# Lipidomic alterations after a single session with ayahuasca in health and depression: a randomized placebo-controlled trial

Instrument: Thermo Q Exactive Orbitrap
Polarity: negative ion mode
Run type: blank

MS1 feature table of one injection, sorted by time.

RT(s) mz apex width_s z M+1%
639 605.480 3.2e6 6 1 40
639 215.005 2.5e6 62 - -
639 318.995 8.5e5 50 - -
639 118.970 7.8e5 85 - -
640 581.434 5.6e5 6 - -
640 448.997 5.2e5 38 - -
641 663.319 3.0e6 21 1 55
641 254.949 1.8e6 46 - -
641 691.339 1.7e6 21 - -
641 666.318 8.1e5 20 - -
641 392.905 5.8e5 41 - -
641 611.365 4.9e5 33 - -
642 687.364 9.0e6 24 1 52
642 627.342 3.3e6 24 1 53
642 747.331 1.4e6 24 1 61
642 741.335 1.2e6 16 - -
642 465.467 7.2e5 12 1 44
642 723.286 6.6e5 15 1 66
642 818.592 1.4e6 36 - -
642 633.619 1.3e6 11 1 48
643 217.039 1.1e6 64 - -
643 141.023 4.7e5 20 - -
644 239.060 8.4e5 77 - -
644 705.676 5.3e5 6 - -
644 395.389 8.1e5 11 - -
644 394.980 5.1e5 56 - -
645 300.009 1.3e6 109 - -
645 551.363 5.1e5 27 - -
646 566.380 1.2e6 27 - -
646 837.326 5.3e5 20 - -
646 434.932 9.0e5 50 - -
646 819.595 7.7e5 36 - -
647 456.995 1.9e6 121 - -
647 838.328 5.0e5 18 1 54
648 274.972 1.4e6 45 - -
649 683.595 7.4e5 50 - -
649 216.994 6.2e5 14 - -
649 494.899 4.4e5 45 - -
649 520.281 8.1e5 48 - -
650 538.998 7.7e5 111 - -
